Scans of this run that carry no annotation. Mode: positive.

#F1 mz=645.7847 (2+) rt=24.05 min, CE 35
436.1818 100
613.1874 77
626.2493 71
602.5273 60
483.8453 55
426.5128 54
584.2260 46
542.4077 44
432.3885 43
477.5937 43
434.2916 40
433.1205 39
563.5243 39
738.6772 32
381.3249 29
601.2254 28
923.0264 26
398.3322 24
377.8437 22
480.2590 22
437.3320 21
628.1549 19

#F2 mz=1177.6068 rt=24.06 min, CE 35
958.0621 100
1141.9211 43
561.5603 31
1106.6714 19
997.6881 18
469.2805 11

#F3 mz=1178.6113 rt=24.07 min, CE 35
723.2244 100
415.3334 95
577.2189 65
869.1786 47
885.3608 45
705.1727 37
1031.3136 28
849.2891 25
397.3625 24
561.2723 22
1141.2825 20
815.2655 19
884.6448 14
765.1102 14
454.9965 14
433.2785 13
579.0544 13
961.4612 12
833.1411 11
687.5155 11
739.4731 10
997.5223 10

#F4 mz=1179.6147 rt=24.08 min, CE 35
1159.3879 100
886.3508 85
1144.8054 80
1082.6603 67
834.3188 48
724.1974 48
1016.3724 47
723.3220 45
1151.0626 44
1156.0780 35
1124.7169 35
996.3635 35
577.9545 31
714.2217 30
678.7381 25
688.7838 25
577.1536 21
579.3845 19
738.8785 19
706.3422 18
823.3407 18
1003.4500 17

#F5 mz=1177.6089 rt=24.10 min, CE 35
1141.4955 100
1081.5220 72
983.2411 49
577.4948 48
997.4668 46
1145.2435 22
894.1051 19

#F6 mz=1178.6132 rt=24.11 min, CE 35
415.3093 100
577.2914 69
723.2599 69
869.0200 32
885.3230 31
687.2180 30
705.3179 24
1104.9252 24
397.2179 17
997.4380 14
833.2323 12
411.0252 12
561.1457 12
977.3564 11
507.5558 11
1123.5603 11
1031.5225 11
1141.3881 10
979.1725 10
489.2775 10
835.4714 9
549.4897 9

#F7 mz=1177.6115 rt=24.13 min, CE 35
415.3461 100
577.3171 81
723.1060 68
851.6760 60
702.9321 58
1021.4768 55
866.7557 45
663.4003 42
1087.5007 42
869.2181 40
410.8973 37
961.3313 32
615.1406 30
1029.5411 24
653.3527 23
707.3304 21
385.7203 18
585.1318 18
1031.9727 16
646.4779 12
541.4708 9
396.4068 9

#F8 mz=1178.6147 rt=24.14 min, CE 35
415.3304 100
723.2760 70
869.2927 49
885.1418 38
577.5554 33
397.3085 29
739.5341 25
997.2784 21
1032.1315 19
576.9178 17
995.5155 15
439.0117 14
729.4644 13
457.4140 13
703.2672 12
567.3320 12
416.2482 10
1142.3262 9
578.5435 9
399.2109 9
1140.9528 8
765.3792 8

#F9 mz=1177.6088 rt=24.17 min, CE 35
869.2408 100
885.5353 98
812.8845 87
525.2723 72
507.4127 71
1021.8396 68
394.9797 66
1141.3442 62
505.5327 56
739.5068 55
687.4710 52
671.0190 49
1012.1687 46
1079.0021 45
577.0434 45
983.6172 43
1013.3915 40
1032.7800 40
971.6183 38
561.0860 36
1073.5654 34
778.1356 33

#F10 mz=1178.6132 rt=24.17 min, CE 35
705.3345 100
415.1409 84
577.2323 78
397.4078 58
525.2667 55
1156.0861 54
1161.2927 52
578.7064 45
723.4149 40
885.4567 39
1077.1941 38
505.4048 37
679.2817 32
415.7766 31
868.4344 30
1031.0181 29
884.6422 26
1019.0662 23
738.9695 22
1015.1140 21
361.0855 21
996.4062 20

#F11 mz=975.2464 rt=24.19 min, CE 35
463.1516 100
287.1669 30
812.8493 21
818.5492 13
780.5112 10
764.8892 8
636.9846 8
756.9162 7
957.1317 7
639.5545 6
413.0266 6
956.3322 6
813.4762 5
624.9160 4
846.2577 4
468.0125 4
569.1154 4
464.1497 3
859.6915 3
781.4737 2
829.4750 2
617.8262 2

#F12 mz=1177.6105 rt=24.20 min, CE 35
869.4805 100
1064.2827 87
1029.7327 76
995.5347 65
965.8634 60
541.4786 57
565.6141 54
505.4127 53
737.1402 35
831.1694 32
577.6006 24
705.0414 21
719.6105 19
501.1440 18

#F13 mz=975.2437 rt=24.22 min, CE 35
463.1785 100
837.6550 42
612.3539 37
287.0751 30
813.1255 21
520.5302 21
570.8402 14
625.0411 14
329.0836 13
425.2166 10
811.9066 8
353.3399 5

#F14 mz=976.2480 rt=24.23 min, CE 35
463.0634 100
812.8226 53
287.1167 22
812.1763 11
350.9339 4
637.0396 2
464.1588 1
813.6987 1

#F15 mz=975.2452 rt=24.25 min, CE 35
839.0497 100
648.2283 93
463.1913 82
298.9827 49
942.4954 43
651.2130 43
799.0042 27
530.8990 16

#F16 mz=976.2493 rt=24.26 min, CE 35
845.7155 100
955.0809 87
800.1179 71
623.0612 43
840.9335 37
352.0260 24
785.1084 15
287.0476 14
932.4567 12
604.2358 12
555.7956 11
862.0069 8
814.8293 8

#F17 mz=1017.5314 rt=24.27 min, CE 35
855.2603 100
415.2444 64
577.4111 31
397.1760 13
723.4435 12
885.1912 9
722.7292 7
711.1424 6
709.1074 6
981.3207 5
559.2214 4
433.1172 4
379.2740 3
687.2374 2
705.3171 2
543.2841 2
871.2025 2
669.4371 1
495.4775 1
840.5883 1
867.4404 1
493.3425 1

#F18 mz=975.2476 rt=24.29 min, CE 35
953.3843 100
812.9753 52
578.8555 34
933.7108 23
478.4526 20
687.2232 19
635.3026 18
864.4581 15
845.7344 12
724.1977 12
463.1777 10
808.6979 9

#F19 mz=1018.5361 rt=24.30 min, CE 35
856.3107 100
855.2710 86
415.2331 83
416.3198 42
577.2671 29
578.3588 20
723.2128 16
397.3297 15
982.2448 13
886.1699 10
885.1593 8
724.2786 7
398.3319 6
711.1140 5
379.4176 5
712.1627 5
710.2275 5
559.5715 4
380.3911 4
709.4282 4
964.5106 3
853.4935 3

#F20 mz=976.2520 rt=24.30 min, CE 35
830.3391 100
624.1945 78
843.3680 72
930.6156 53
855.1061 46
904.4924 38
878.1758 36
374.0831 34
468.0748 31
917.5148 18

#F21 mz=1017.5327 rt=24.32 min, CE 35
855.2581 100
415.2279 32
577.1265 23
723.2914 16
397.2812 13
884.9619 7
770.0698 4
559.2292 4
709.2267 3
855.8711 3
651.2578 3
541.4897 3
711.2814 3
481.3152 3
655.4627 2
821.2118 2
467.5462 2
379.3064 2
523.5028 2
558.6196 2
421.2134 2
399.1472 2

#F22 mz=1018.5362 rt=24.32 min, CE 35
856.3064 100
415.2726 45
416.3379 41
855.3824 33
578.3964 20
577.2871 15
886.3719 12
724.3800 9
710.2408 7
398.3405 7
723.2211 7
397.3537 5
740.2511 5
982.3442 4
885.6810 4
711.3362 3
380.2412 3
709.2587 2
542.3690 2
562.3254 2
400.3892 2
559.4663 2

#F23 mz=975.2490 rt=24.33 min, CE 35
956.1552 100
957.0710 50
829.5988 42
485.2931 24
912.5814 23
463.1183 20
377.1180 19
866.3281 18
580.3163 14

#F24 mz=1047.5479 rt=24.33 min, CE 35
415.1863 100
577.2684 37
884.4125 35
397.2050 29
723.3568 13
885.1682 12
882.5868 9
883.3738 8
739.3547 7
1011.1130 7
561.0988 6
541.2401 5
379.4556 4
559.2695 4
505.2969 3
309.0242 3
831.3375 3
687.3501 3
705.3159 3
470.3554 3
1029.1033 2
488.8325 2

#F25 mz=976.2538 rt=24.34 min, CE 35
812.3476 100
496.9325 54
422.0519 47
829.4077 34
932.1749 29
895.2785 24
832.2244 22
931.1942 19
623.8210 13

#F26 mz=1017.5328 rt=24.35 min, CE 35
855.1401 100
415.3110 38
577.1215 21
723.1865 15
397.2530 10
885.2577 9
710.9820 7
565.2009 4
687.4160 4
529.6807 4
379.3495 3
739.2643 3
855.7947 3
433.0082 3
851.7743 3
541.5821 3
413.2239 3
387.2696 3
747.6467 2
557.3560 2
636.2893 2
981.1396 2

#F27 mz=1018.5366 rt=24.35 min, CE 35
855.2922 100
415.2721 68
856.3590 60
577.2567 35
416.3347 26
397.3374 14
723.3027 11
578.2844 10
885.2487 8
709.2662 7
724.2419 6
886.2439 5
398.2264 5
559.2590 4
722.3120 3
982.3882 3
711.1406 3
687.2896 3
710.4092 3
561.3182 3
981.4067 3
739.1886 2

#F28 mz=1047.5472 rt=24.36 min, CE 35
415.3078 100
884.1481 36
577.3135 34
397.2872 31
885.0197 26
723.2688 21
739.3118 13
882.9778 10
993.3162 6
1011.3054 5
541.3781 5
559.2505 5
579.2982 4
705.2216 3
989.7437 3
741.1544 3
909.3204 3
470.4247 3
878.2201 2
915.3541 2
543.2769 2
324.8778 2

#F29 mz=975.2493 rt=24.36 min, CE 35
463.2826 100
812.3336 48
949.2766 22
843.3846 21
793.6069 18
560.7855 16
449.3133 16
816.4918 15
647.0552 15
810.3294 13
894.5115 13
920.3023 13
931.2844 8
921.8921 8
731.8864 8
910.1830 8
445.3162 6
939.1160 6
808.4207 5
886.1313 4

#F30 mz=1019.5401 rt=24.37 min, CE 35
857.3567 100
416.2759 27
856.5710 26
415.4417 17
965.5337 15
578.2899 14
542.8926 14
579.3520 12
725.3920 11
855.6738 11
417.3247 10
982.9138 10
724.6494 8
397.0999 6
833.4738 6
440.0873 6
577.3329 6
723.3855 5
983.5424 5
525.3319 5
330.1957 5
561.2668 4

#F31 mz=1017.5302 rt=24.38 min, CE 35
855.2434 100
415.3281 75
577.1975 41
885.2804 28
723.3494 16
397.1935 12
711.1091 9
709.2808 7
433.3422 6
471.0619 5
999.1553 3
413.4157 3
493.2658 3
525.1959 3
687.4890 3
621.3893 3
742.5241 3
573.6422 2
969.1431 2
457.1295 2
404.1404 2
668.8144 2

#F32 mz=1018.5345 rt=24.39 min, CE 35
856.3025 100
855.1619 68
415.2637 60
416.3190 34
577.2628 17
578.2976 17
723.0520 16
886.2201 12
397.3054 10
724.1688 10
398.3845 9
885.2996 7
709.1738 6
982.2250 6
710.2192 5
559.4850 4
379.1942 4
543.3376 3
433.1276 3
560.4846 3
710.9981 3
542.2512 3

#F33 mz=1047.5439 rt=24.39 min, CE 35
415.2583 100
884.3351 43
577.3102 41
397.3407 34
723.3903 18
885.1656 17
883.2643 10
739.4001 8
559.3145 6
1011.4675 5
882.4626 5
309.0880 4
561.3036 4
488.5507 4
738.7940 3
705.1324 3
379.2157 3
720.9962 3
867.0481 3
541.1025 2
722.7269 2
741.2362 2

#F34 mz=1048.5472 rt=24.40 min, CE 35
415.3054 100
884.0304 51
577.2258 32
885.0510 29
723.1181 25
397.3531 19
882.9176 19
739.3500 12
559.2375 11
488.1950 8
578.2948 7
885.9670 7
543.3067 6
541.4262 5
470.8375 5
866.7432 5
724.4819 3
687.2069 3
867.3738 3
1011.7007 3
881.6223 3
398.3226 3

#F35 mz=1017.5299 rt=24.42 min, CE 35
855.2307 100
415.3853 68
577.3352 24
397.3735 13
723.2159 12
885.2145 9
709.3859 5
379.0501 4
711.5002 4
981.2633 4
433.1448 3
546.9979 3
309.0553 3
963.4412 2
541.1034 2
543.0192 2
708.7842 2
559.5837 2
558.9138 2
739.1544 2
837.7031 2
705.1144 2

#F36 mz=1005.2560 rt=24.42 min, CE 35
463.1061 100
842.7629 40
287.0721 30
986.6078 14
858.6117 11
329.2878 7
898.5425 7
923.4589 7
809.2090 6
931.2617 6
824.0464 5
381.1439 5
725.4084 4
960.5085 4
802.9011 4
515.2052 2
870.6781 2
380.2658 2
632.9763 2
325.0290 2
750.5626 2
849.3782 2

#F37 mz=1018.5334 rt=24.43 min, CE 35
855.2756 100
415.2195 67
856.2310 51
577.2675 35
723.2993 13
397.1900 13
416.2260 11
885.0675 10
711.0776 10
578.3944 9
724.2438 8
709.3772 7
886.0757 5
739.1787 5
379.3784 4
1005.6096 4
981.2300 4
559.1324 3
705.0913 3
982.2828 3
853.2659 2
417.0828 2

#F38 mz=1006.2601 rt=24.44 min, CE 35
463.0863 100
842.8656 45
287.1512 15
842.2446 13
381.0666 5
843.8464 4
464.0657 4
571.3152 3
844.5472 3
775.3522 2
691.7866 2
825.1317 2
667.3204 2
380.4512 2
379.0977 2
365.0132 2
959.2433 2
580.9668 2
924.3671 1
649.0931 1
625.1155 1
941.6019 1

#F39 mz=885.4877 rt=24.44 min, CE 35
723.2945 100
415.2528 38
577.2336 21
271.2586 19
397.3511 16
253.2897 10
579.2759 6
379.3673 4
849.2984 4
559.2340 3
433.2056 2
867.2964 2
283.3296 2
255.1194 2
689.4576 2
541.4518 2
831.2395 1
705.1517 1
812.7795 1
613.5950 1
721.4229 1

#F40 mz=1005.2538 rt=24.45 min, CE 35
667.2231 100
823.3833 42
920.6190 40
977.5122 32
799.1724 30
972.7693 29
462.8945 25
762.4117 23
968.5626 21
425.1411 18
986.7101 16

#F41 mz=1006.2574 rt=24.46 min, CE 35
463.0630 100
842.6226 53
287.0803 24
464.0714 6
843.7196 3
380.8994 3
666.7005 2
287.9555 2
591.5092 1
969.2480 1
868.2300 1

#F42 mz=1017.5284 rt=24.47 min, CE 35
855.2701 100
415.2250 52
577.3416 24
885.3547 10
723.2644 10
397.3225 9
711.0669 5
709.3109 5
981.2803 5
559.3621 3
541.2412 2
853.7106 2
705.5187 2
433.2140 2
399.3187 2
739.1737 2
871.2365 1
837.2828 1
525.2825 1
691.3430 1

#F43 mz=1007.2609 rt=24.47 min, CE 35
463.9722 100
463.1656 91
843.7788 44
985.5177 28
845.0276 20
287.0226 19
854.5973 18
801.7279 18
970.2747 16
550.9174 15
889.0465 15
716.3508 15
838.5718 14
464.8869 13
306.3268 12
971.3994 11
989.4355 10
525.4033 10
954.5143 9
831.0590 7
493.1375 6
744.6685 6

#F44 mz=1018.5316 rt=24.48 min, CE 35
855.2725 100
415.3363 67
577.3204 30
856.2977 24
854.5918 21
397.2607 17
885.3191 16
723.5167 15
709.0696 7
559.2129 7
722.7255 7
691.3168 6
981.3868 5
541.1995 5
867.1034 4
721.7109 4
837.1134 3
885.9677 3
399.2457 3
602.8120 3
560.4396 3
433.0146 3

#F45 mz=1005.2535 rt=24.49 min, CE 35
989.0891 100
462.9213 95
667.3506 54
734.5104 45
287.2690 42
837.8566 39
843.2491 29
921.3495 22
542.2977 19
602.2675 18
732.0942 16
757.1438 14
424.9782 12
666.6897 11
413.2641 6
755.3600 5
844.2987 5

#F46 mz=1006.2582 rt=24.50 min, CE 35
463.1036 100
842.7303 62
287.0778 17
841.8806 5
381.1347 3
666.9200 2
625.0346 2

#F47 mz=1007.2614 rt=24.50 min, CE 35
464.1946 100
738.4769 45
843.5302 36
463.0639 33
853.7859 31
989.1937 30
460.7807 24
556.7248 23
669.0869 22
988.1661 18
845.0906 15
425.1129 15
287.3282 15
401.1758 14
633.5183 13
928.0491 13
619.8593 12
608.1281 9
465.0380 9
735.5198 8
488.1658 5

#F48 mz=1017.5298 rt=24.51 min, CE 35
855.3126 100
415.2802 60
577.2772 23
397.4226 14
723.3020 11
885.2859 7
709.3289 6
541.1946 5
559.1384 4
981.3237 4
710.9895 4
433.1898 3
722.2432 3
703.4017 2
309.0162 2
525.3402 2
739.2472 2
411.3299 2
705.2998 2
819.4252 2
507.3535 2
849.1984 1

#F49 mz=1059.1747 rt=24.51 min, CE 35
517.1290 100
720.8960 78
882.8904 77
693.0955 44
896.9880 41
629.1066 26
597.0212 24
865.2048 16
1040.9268 15
340.9827 12
502.0800 12
437.1854 11
822.8677 11
503.1105 10
501.0487 10
545.1040 9
703.1677 9
999.0536 9
805.0759 8
661.1033 7
536.9282 7
896.1779 7

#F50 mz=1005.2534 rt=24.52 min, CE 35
463.1233 100
287.0902 49
842.7870 46
973.6433 28
655.2201 23
974.7153 22
824.9116 17
365.1065 14
858.5811 14
988.6858 12
733.1265 12
548.8485 11
381.2078 10
505.0371 9
649.3295 6
338.7021 6
969.1379 5
880.0709 5
515.7188 5
811.2883 4

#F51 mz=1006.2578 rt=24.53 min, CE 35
463.0821 100
842.7251 53
287.2030 20
841.8772 5
380.9366 4
625.1656 3
667.1425 2
463.9698 2
843.7391 2

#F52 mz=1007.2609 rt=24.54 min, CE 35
463.1100 100
843.6654 100
464.0976 58
947.9257 17
845.3846 15
830.0315 15
287.1147 15
908.5885 13
667.8164 10
776.7195 8
288.0995 7
321.9369 7
844.2667 7
917.7361 7
989.7048 6
310.3559 6
842.2795 5
744.3655 5
739.3080 5
382.2582 5
625.4224 5
831.1200 4

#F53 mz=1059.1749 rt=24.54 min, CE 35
517.0538 100
721.0239 87
883.0951 72
896.9771 50
692.9552 46
629.1269 27
437.0656 18
597.1819 18
1040.8406 15
865.1328 15
823.1377 14
882.1663 13
805.0863 12
500.9290 12
341.1390 12
503.0799 11
502.0298 10
545.0408 10
596.5598 10
686.9789 9
579.0164 7
703.0521 7

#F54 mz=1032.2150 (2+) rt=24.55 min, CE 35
869.2531 100
415.3397 39
577.3403 15
723.3210 12
397.3125 11
725.2121 8
1058.0316 7
842.7186 6
995.3519 4
851.5978 3
561.1871 3
1004.5017 3
541.5270 3
525.2197 2
1000.4006 2
379.4025 2
1006.7712 2
579.3202 2
543.3916 2
833.5332 2
1013.3804 2
559.4260 2

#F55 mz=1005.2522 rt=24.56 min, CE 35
463.0613 100
875.6926 19
941.9543 18
987.3357 13
889.0875 11
842.7604 11
543.1652 11
986.3993 10
479.1120 10
843.5797 8
945.2458 8
958.8589 7
831.9535 6
660.3315 6
667.2316 5
381.3690 4
311.9709 4
364.8971 3

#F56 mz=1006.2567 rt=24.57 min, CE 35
463.0295 100
842.6803 65
287.1808 18
381.0956 3
624.8132 2
667.0432 2
843.8566 1
463.9196 1
987.4229 1

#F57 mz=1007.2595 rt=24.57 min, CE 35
463.0596 100
843.5826 57
464.0435 48
845.1669 23
830.7941 14
465.1701 13
988.3652 11
648.1143 10
431.1508 9
961.2192 9
918.6221 9
863.5685 9
830.0229 8
596.5460 8
672.4355 8
286.9628 7
966.0001 7
960.3977 6
338.7936 6
358.0432 6
624.7434 6
367.2812 6

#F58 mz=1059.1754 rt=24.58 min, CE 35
720.9953 100
517.1085 98
883.1479 65
693.0173 53
896.9430 49
597.0188 29
628.9772 28
882.2646 17
822.8778 16
1041.0519 15
865.2645 13
341.0861 13
437.0476 13
805.0140 12
502.0796 11
503.1138 10
545.1591 10
434.9793 8
501.1204 8
401.0764 8
660.8634 7
864.6230 6

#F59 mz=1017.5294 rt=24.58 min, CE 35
855.3812 100
415.2601 68
577.3690 30
854.7628 16
397.3394 13
709.3094 7
723.1356 6
885.2240 6
981.2949 5
433.1373 5
561.1115 4
711.0568 4
379.4552 4
687.2982 3
867.1754 3
739.3190 3
411.3555 2
507.1812 2
579.3927 2
337.1255 2
381.2950 2
525.4911 2

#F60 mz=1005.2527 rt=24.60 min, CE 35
463.0828 100
842.5890 79
287.2281 27
843.3701 19
959.3635 10
987.2883 9
988.5211 8
413.2228 7
381.2069 7
961.6033 6
826.1346 5
837.0018 5
813.1682 5
600.7576 4
667.0962 4
846.3313 3
624.9783 3
978.2106 3
941.2717 3
957.2920 3
431.3960 2
912.9436 2

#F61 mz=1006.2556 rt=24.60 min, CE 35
463.0472 100
842.7585 51
287.1732 20
987.1896 16
666.9821 5
624.8572 4
959.8405 3
990.8794 3
980.9753 3
988.2902 2
939.0349 2
829.4741 2
583.1733 2
989.1992 2
941.0780 2
321.2040 2
782.7925 2
957.2743 2
380.9019 2
464.0275 1
914.7451 1
648.9111 1

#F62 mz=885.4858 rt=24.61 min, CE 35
723.2811 100
415.3416 23
577.2706 15
579.0734 12
397.2684 11
271.2895 10
253.2631 7
849.2720 4
379.3119 3
433.2153 2
705.2090 2
283.3230 2
255.2106 2
867.5313 1
559.2794 1
739.1506 1

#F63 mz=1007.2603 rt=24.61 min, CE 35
464.0487 100
885.9979 66
463.0150 41
961.9243 39
843.8922 38
943.3719 28
965.5503 28
843.2042 24
988.6006 22
882.3401 21
837.7168 18
845.2310 14
834.0841 13
676.4736 13
465.0401 13
909.3713 12
574.7195 12
886.5992 10
841.2424 10
730.3021 9
298.7645 8
972.2744 8

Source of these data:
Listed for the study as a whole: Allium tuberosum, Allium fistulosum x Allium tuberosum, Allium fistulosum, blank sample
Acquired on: LTQ-FT (Thermo Fisher Scientific)
Sample: tissue: leaf; cultivar: Nissatonegi; organism: Allium fistulosum
Project: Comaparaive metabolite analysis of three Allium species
